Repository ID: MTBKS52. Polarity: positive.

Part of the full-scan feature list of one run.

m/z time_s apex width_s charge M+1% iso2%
634.658 858 1.7e1 6 - - -
638.653 858 1.6e1 8 - - -
686.130 858 1.3e1 3 - - -
125.964 858 1.2e1 3 - - -
1023.471 859 3.9e1 4 - - -
554.566 859 3.2e1 4 - - -
607.177 859 3.0e1 4 - - -
582.615 859 1.7e1 4 - - -
355.289 860 3.7e1 8 - - -
522.504 860 2.8e1 5 - - -
673.426 860 2.7e1 3 - - -
101.066 860 2.1e1 4 - - -
621.166 860 1.1e1 4 - - -
539.547 860 1.1e1 4 - - -
186.983 861 4.4e1 4 - - -
507.264 861 4.0e1 6 - - -
466.280 861 9.3e1 3 - - -
142.990 861 2.2e1 8 - - -
967.554 861 2.2e1 5 - - -
178.999 861 1.2e1 4 - - -
656.599 861 8.1e0 4 - - -
111.522 862 5.9e1 23 - - -
487.366 862 4.5e1 4 - - -
115.971 862 2.7e1 5 - - -
443.343 862 5.7e1 8 - - -
304.981 862 3.9e1 7 - - -
110.020 862 2.5e1 6 - - -
484.479 862 1.5e1 4 - - -
114.016 862 1.5e1 5 - - -
143.967 863 6.8e1 13 - - -
520.492 863 2.7e1 5 - - -
355.279 863 3.1e1 3 - - -
291.611 863 2.4e1 6 - - -
100.013 863 2.1e1 19 - - -
508.504 864 3.5e1 3 - - -
478.438 864 2.9e1 7 - - -
101.511 864 1.4e1 4 - - -
646.625 865 2.1e1 4 - - -
466.274 866 5.9e1 4 - - -
524.522 866 3.7e1 5 - - -
456.463 866 2.3e1 5 - - -
138.979 867 2.1e1 4 - - -
137.968 867 3.4e1 5 - - -
632.624 867 3.3e1 6 - - -
566.575 868 2.9e1 4 - - -
648.647 868 2.4e1 6 - - -
481.432 868 9.5e0 4 - - -
141.976 868 5.2e1 8 - - -
337.272 868 3.6e1 4 - - -
490.432 868 2.5e1 3 - - -
140.999 869 5.8e1 23 - - -
417.247 869 2.9e1 4 - - -
440.417 869 1.9e1 5 - - -
538.526 869 3.0e1 4 - - -
182.971 870 8.7e1 20 - - -
532.492 870 2.6e1 4 - - -
110.021 870 2.3e1 4 - - -
574.530 870 2.1e1 4 - - -
369.205 870 1.9e1 3 - - -
604.602 870 3.5e1 4 - - -
682.113 870 8.1e0 4 - - -
524.514 871 3.6e1 8 - - -
112.521 871 3.5e1 5 - - -
101.010 871 1.1e1 4 - - -
552.549 871 3.6e1 5 - - -
592.581 871 3.2e1 3 - - -
243.889 872 4.3e1 2 - - -
676.690 872 1.6e1 6 - - -
536.538 872 3.0e1 3 - - -
478.448 872 3.0e1 7 - - -
438.406 872 1.8e1 5 - - -
581.559 872 1.6e1 3 - - -
562.537 873 3.7e1 7 - - -
658.643 873 2.1e1 5 - - -
612.624 873 1.5e1 6 - - -
578.568 873 3.8e1 3 - - -
518.476 873 2.5e1 6 - - -
506.274 874 4.4e1 5 - - -
186.985 874 4.5e1 5 - - -
138.981 874 2.6e1 6 - - -
608.591 874 2.5e1 4 - - -
582.546 874 2.2e1 5 - - -
569.556 874 1.3e1 4 - - -
616.600 875 1.7e1 5 - - -
113.973 875 1.1e1 4 - - -
137.968 875 2.5e1 4 - - -
101.073 876 3.3e1 16 - - -
648.633 876 2.6e1 5 - - -
443.343 876 1.9e1 5 - - -
499.513 876 9.1e0 5 - - -
519.455 876 1.3e1 3 - - -
550.552 877 3.5e1 4 - - -
642.621 877 2.5e1 6 - - -
575.558 877 1.4e1 4 - - -
534.501 878 4.5e1 4 - - -
576.554 878 3.6e1 5 - - -
556.535 878 2.8e1 4 - - -
673.472 878 1.0e1 4 - - -
141.000 878 6.8e1 6 - - -
676.640 878 1.9e1 5 - - -
